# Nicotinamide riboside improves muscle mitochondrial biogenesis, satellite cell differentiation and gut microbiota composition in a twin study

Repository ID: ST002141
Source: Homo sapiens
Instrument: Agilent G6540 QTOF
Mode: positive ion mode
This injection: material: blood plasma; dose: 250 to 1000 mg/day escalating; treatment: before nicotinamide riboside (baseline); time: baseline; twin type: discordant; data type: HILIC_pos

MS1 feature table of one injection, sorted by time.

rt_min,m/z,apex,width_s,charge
1.39,1057.711,5.4e2,4,1
1.39,526.858,4.8e2,8,-
1.39,1084.668,4.7e2,4,-
1.39,195.148,4.1e2,10,-
1.41,682.326,1.6e3,3,1
1.41,1585.016,7.6e2,4,1
1.41,271.165,6.7e2,4,-
1.41,1051.675,6.4e2,3,-
1.41,219.012,6.3e2,5,-
1.41,330.223,5.2e2,5,-
1.42,1104.602,1.3e3,3,1
1.42,280.155,1.2e3,4,-
1.42,578.392,8.8e2,4,-
1.42,785.582,7.6e2,7,-
1.42,580.408,6.8e2,4,-
1.42,584.267,6.5e2,3,-
1.42,1279.916,6.2e2,4,1
1.42,1094.596,3.7e2,2,-
1.43,1559.005,1.7e3,2,1
1.43,1055.638,1.0e3,2,-
1.43,1277.900,6.9e2,6,1
1.43,664.451,4.6e2,4,-
1.44,963.640,1.7e3,4,1
1.44,497.120,1.5e3,5,-
1.44,1080.599,1.4e3,4,1
1.44,257.114,8.4e2,3,-
1.44,1556.987,5.8e2,2,1
1.44,255.143,5.8e2,6,-
1.44,1068.583,5.6e2,4,-
1.45,535.300,2.0e3,6,-
1.45,1031.135,1.2e3,4,1
1.45,104.107,9.8e2,7,-
1.45,1532.988,9.8e2,5,1
1.46,313.273,2.0e3,4,-
1.46,770.966,6.4e2,6,-
1.46,599.441,5.3e2,3,-
1.46,596.257,5.1e2,4,-
1.46,782.966,5.1e2,4,-
1.46,1277.793,4.8e2,4,-
1.47,1019.133,1.3e3,4,-
1.47,1031.636,6.9e2,4,2
1.47,316.322,5.1e2,25,-
1.48,1484.987,1.8e3,3,1
1.48,1044.586,1.1e3,5,1
1.48,506.321,1.1e3,7,-
1.48,1253.907,6.9e2,7,1
1.48,613.420,4.7e2,3,-
1.48,582.424,4.5e2,9,-
1.48,702.531,3.8e2,5,-
1.49,595.255,1.6e3,6,-
1.49,506.328,1.2e3,7,-
1.49,384.772,1.2e3,7,-
1.49,1035.638,9.0e2,5,1
1.49,523.300,7.8e2,2,-
1.49,1030.136,7.8e2,4,-
1.49,540.307,6.5e2,7,-
1.49,1029.119,5.7e2,4,-
1.49,601.474,5.6e2,10,-
1.49,318.227,5.6e2,5,-
1.49,1506.973,5.5e2,3,-
1.50,1001.668,1.6e3,4,1
1.50,476.314,1.3e3,4,-
1.50,506.356,8.1e2,6,-
1.50,536.300,7.9e2,6,-
1.50,262.252,4.5e2,6,-
1.50,733.555,4.2e2,5,-
1.50,1025.662,3.9e2,6,-
1.51,532.282,1.3e3,4,1
1.51,336.315,8.4e2,7,-
1.51,199.129,5.7e2,7,-
1.51,1009.624,5.2e2,6,-
1.52,640.317,1.7e3,4,1
1.52,143.120,7.3e2,6,-
1.52,59.060,7.0e2,15,-
1.52,999.651,6.5e2,3,-
1.52,268.103,6.1e2,6,-
1.52,538.534,5.4e2,5,-
1.52,365.344,4.5e2,13,-
1.53,319.166,1.9e3,3,1
1.53,574.316,9.5e2,4,-
1.53,504.308,6.6e2,7,-
1.53,399.161,6.4e2,3,-
1.53,679.514,6.2e2,8,-
1.53,162.127,4.5e2,7,-
1.53,584.263,4.1e2,15,-
1.53,228.132,3.9e2,4,-
1.54,480.309,1.3e3,4,-
1.54,181.083,1.2e3,3,-
1.54,227.175,1.1e3,9,-
1.54,493.304,8.3e2,6,-
1.54,234.221,6.3e2,6,-
1.54,834.598,5.5e2,9,-
1.54,133.076,3.8e2,2,-
1.55,159.028,1.2e3,2,-
1.55,226.178,8.4e2,9,-
1.55,333.301,7.1e2,4,-
1.55,513.417,6.5e2,21,-
1.55,515.409,4.8e2,17,-
1.55,711.101,4.7e2,4,-
1.55,762.586,4.7e2,3,-
